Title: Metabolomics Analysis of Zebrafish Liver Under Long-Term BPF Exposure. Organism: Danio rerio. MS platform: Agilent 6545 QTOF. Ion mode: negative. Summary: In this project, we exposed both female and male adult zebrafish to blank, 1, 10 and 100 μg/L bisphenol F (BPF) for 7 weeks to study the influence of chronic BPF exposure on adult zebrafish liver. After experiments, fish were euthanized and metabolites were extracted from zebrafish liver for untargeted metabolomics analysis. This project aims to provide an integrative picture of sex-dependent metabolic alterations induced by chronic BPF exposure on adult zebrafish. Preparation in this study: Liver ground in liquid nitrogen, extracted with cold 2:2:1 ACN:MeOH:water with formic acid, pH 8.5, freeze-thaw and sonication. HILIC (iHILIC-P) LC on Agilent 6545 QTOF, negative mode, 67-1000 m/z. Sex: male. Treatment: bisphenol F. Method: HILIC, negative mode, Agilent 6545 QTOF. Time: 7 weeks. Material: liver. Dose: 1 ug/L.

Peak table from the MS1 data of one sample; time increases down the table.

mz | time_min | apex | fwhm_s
95.0 | 0.22 | 3.1e2 | 16
957.0 | 0.30 | 2.8e2 | 6
85.0 | 0.52 | 2.8e2 | 6
105.9 | 0.62 | 2.8e2 | 19
210.9 | 0.76 | 3.1e2 | 12
239.1 | 0.76 | 2.6e2 | 9
171.1 | 0.85 | 2.8e2 | 9
150.0 | 0.88 | 2.7e2 | 18
239.1 | 0.98 | 2.9e2 | 19
740.3 | 1.00 | 2.9e2 | 8
238.1 | 1.00 | 2.8e2 | 21
774.5 | 1.01 | 3.0e2 | 5
966.0 | 1.08 | 2.6e2 | 11
289.1 | 1.10 | 2.5e2 | 4
107.9 | 1.41 | 2.5e2 | 7
562.9 | 1.48 | 2.8e2 | 18
109.0 | 1.51 | 2.5e2 | 11
106.0 | 1.71 | 2.5e2 | 6
818.5 | 1.73 | 2.9e2 | 8
139.0 | 1.73 | 2.8e2 | 8
821.6 | 1.76 | 2.7e2 | 7
410.0 | 2.01 | 3.1e2 | 5
343.1 | 2.16 | 3.0e2 | 7
256.2 | 2.17 | 3.0e2 | 14
105.9 | 2.22 | 2.5e2 | 6
256.2 | 2.27 | 2.9e2 | 8
81.0 | 2.29 | 2.6e2 | 10
210.9 | 2.31 | 2.9e2 | 21
339.2 | 2.36 | 2.8e2 | 13
966.0 | 2.37 | 2.7e2 | 22
106.0 | 2.41 | 2.7e2 | 5
284.3 | 2.44 | 3.0e2 | 42
129.0 | 2.49 | 2.8e2 | 14
171.1 | 2.57 | 2.7e2 | 20
313.9 | 2.57 | 2.6e2 | 7
105.9 | 2.64 | 2.4e2 | 9
129.1 | 2.82 | 2.9e2 | 11
71.0 | 2.89 | 3.0e2 | 6
966.0 | 3.00 | 3.0e2 | 17
499.2 | 3.00 | 2.6e2 | 8
